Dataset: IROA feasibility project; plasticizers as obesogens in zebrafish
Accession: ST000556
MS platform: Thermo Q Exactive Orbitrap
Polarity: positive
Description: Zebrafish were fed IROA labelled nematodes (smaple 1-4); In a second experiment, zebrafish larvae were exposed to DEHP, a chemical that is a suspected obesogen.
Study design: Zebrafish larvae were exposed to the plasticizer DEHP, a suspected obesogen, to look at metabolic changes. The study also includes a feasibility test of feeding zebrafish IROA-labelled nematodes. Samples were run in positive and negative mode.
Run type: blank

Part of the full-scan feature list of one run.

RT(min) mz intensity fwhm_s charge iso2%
13.11 259.167 3.1e4 17 - -
13.11 528.409 3.5e4 3 1 -
13.11 235.168 2.4e4 4 - -
13.11 102.008 2.2e4 7 - -
13.11 315.252 2.2e4 3 - -
13.11 337.235 1.6e4 3 - -
13.12 200.201 2.9e4 5 - -
13.12 277.178 2.0e4 8 - -
13.12 111.055 2.0e4 10 - -
13.12 227.128 1.6e4 4 - -
13.13 357.261 1.2e5 6 1 -
13.13 79.018 1.2e5 4 - -
13.13 141.091 4.6e4 4 - -
13.13 249.109 2.2e4 3 - -
13.14 335.279 1.3e5 6 1 -
13.14 255.231 3.4e4 5 - -
13.14 193.122 1.6e4 3 - -
13.14 217.122 9.7e4 5 1 -
13.14 208.099 2.4e4 3 2 -
13.14 237.184 1.8e4 29 - -
13.15 214.253 1.2e5 4 1 -
13.15 258.279 3.0e4 3 - -
13.15 339.154 2.0e4 3 - -
13.15 108.518 3.0e4 21 - -
13.15 84.058 2.4e4 8 - -
13.16 89.506 5.7e4 4 - -
13.16 312.215 3.4e4 7 - -
13.16 102.028 2.0e4 9 - -
13.16 267.194 2.3e4 4 - -
13.17 484.382 6.6e4 3 1 -
13.17 336.309 1.9e4 7 - -
13.18 289.177 4.2e4 3 - -
13.19 286.309 2.7e4 3 - -
13.19 102.008 2.0e4 11 - -
13.20 163.075 6.1e4 3 - -
13.20 221.117 5.1e4 3 1 -
13.20 373.256 3.1e4 3 - -
13.20 295.225 2.6e4 3 - -
13.20 105.033 4.2e4 3 - -
13.20 84.058 2.6e4 3 - -
